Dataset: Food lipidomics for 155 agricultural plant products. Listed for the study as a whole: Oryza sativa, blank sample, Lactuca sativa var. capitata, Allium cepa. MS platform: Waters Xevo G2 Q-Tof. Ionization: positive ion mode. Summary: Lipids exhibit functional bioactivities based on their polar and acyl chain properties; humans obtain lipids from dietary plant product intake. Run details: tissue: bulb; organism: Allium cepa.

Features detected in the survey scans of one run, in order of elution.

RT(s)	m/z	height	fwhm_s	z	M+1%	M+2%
172	171.148	5.3e2	3	-	-	-
172	566.383	7.7e2	1	-	-	-
172	118.087	3.8e2	4	-	-	-
172	790.573	2.8e2	2	-	-	-
173	712.486	3.8e2	2	-	-	-
173	190.954	8.0e2	3	-	-	-
173	149.024	5.8e2	3	-	-	-
173	423.359	3.7e2	2	-	-	-
173	814.560	3.1e2	2	-	-	-
175	139.050	3.4e2	1	-	-	-
175	149.930	8.2e2	5	-	-	-
175	144.983	3.0e2	3	-	-	-
175	689.494	6.3e2	1	-	-	-
175	567.379	3.7e2	2	-	-	-
175	438.357	3.4e2	5	-	-	-
176	395.330	4.7e2	4	-	-	-
176	118.084	4.6e2	2	-	-	-
176	812.546	4.3e2	2	-	-	-
176	426.379	4.1e2	1	-	-	-
176	167.030	4.0e2	3	-	-	-
176	360.316	2.8e2	1	-	-	-
177	118.090	3.5e2	2	-	-	-
177	131.052	3.2e2	3	-	-	-
177	420.355	3.1e2	2	-	-	-
177	381.297	7.6e2	3	-	-	-
177	688.486	5.7e2	3	1	44	-
177	129.102	3.0e2	3	-	-	-
177	149.934	8.9e2	2	-	-	-
177	310.312	3.9e2	2	-	-	-
178	188.962	7.4e2	3	-	-	-
178	144.981	3.1e2	4	-	-	-
178	359.314	9.1e2	2	-	-	-
178	118.085	7.8e2	1	-	-	-
178	171.144	3.1e2	2	-	-	-
178	628.190	3.1e2	2	1	47	-
178	791.566	2.8e2	2	-	-	-
178	710.480	3.3e2	5	-	-	-
178	690.510	3.3e2	3	-	-	-
179	188.958	8.7e2	12	-	-	-
179	712.492	3.9e2	1	-	-	-
179	190.958	9.5e2	7	-	-	-
179	420.346	6.8e2	3	-	-	-
179	566.386	5.2e2	18	-	-	-
179	170.124	3.9e2	3	-	-	-
180	118.085	3.5e2	2	-	-	-
180	395.340	3.2e2	7	-	-	-
180	280.168	2.8e2	1	-	-	-
180	171.152	3.2e2	9	-	-	-
180	790.556	3.5e2	3	-	-	-
181	429.375	5.1e2	3	-	-	-
181	688.484	6.8e2	10	-	-	-
181	147.929	6.4e2	6	-	-	-
182	171.144	3.3e2	3	-	-	-
182	693.437	3.2e2	2	-	-	-
182	209.082	9.4e2	2	-	-	-
183	690.517	3.3e2	4	-	-	-
185	396.344	7.5e2	6	-	-	-
185	129.101	6.8e2	4	-	-	-
185	803.550	8.4e2	7	-	-	-
186	436.346	8.8e2	8	-	-	-
186	800.585	5.7e2	5	-	-	-
186	478.351	5.3e2	6	-	-	-
186	113.132	4.7e2	6	-	-	-
186	819.525	4.2e2	7	-	-	-
187	251.131	6.6e2	7	-	-	-
189	454.392	3.1e2	6	-	-	-
190	118.088	4.4e2	3	-	-	-
190	129.052	3.7e2	2	-	-	-
190	190.957	8.5e2	13	-	-	-
190	710.471	4.7e2	4	-	-	-
190	714.527	3.7e2	4	-	-	-
191	798.569	9.3e2	2	-	-	-
191	566.372	3.0e2	8	-	-	-
192	613.384	3.8e2	2	-	-	-
192	690.504	3.6e2	5	-	-	-
192	798.557	7.5e2	5	-	-	-
192	688.491	5.2e2	2	-	-	-
192	422.360	6.7e2	5	-	-	-
192	171.150	5.9e2	2	-	-	-
193	413.257	6.4e2	3	-	-	-
193	191.069	3.1e2	2	-	-	-
193	397.341	5.9e2	2	-	-	-
193	429.380	4.9e2	2	-	-	-
194	144.980	2.8e2	2	-	-	-
194	796.556	5.3e2	2	-	-	-
194	566.388	3.5e2	5	-	-	-
194	342.305	3.4e2	2	-	-	-
194	438.360	3.2e2	1	-	-	-
194	118.084	4.2e2	2	-	-	-
195	430.375	5.2e2	1	-	-	-
195	413.276	6.6e2	1	-	-	-
195	312.314	3.3e2	2	-	-	-
195	472.339	4.8e2	3	-	-	-
195	429.364	5.3e2	2	-	-	-
195	472.353	3.8e2	3	-	-	-
196	312.331	5.7e2	2	1	20	-
196	775.534	3.3e2	1	-	-	-
196	797.556	3.2e2	2	-	-	-
196	191.074	4.1e2	2	-	-	-
196	712.489	3.4e2	3	-	-	-
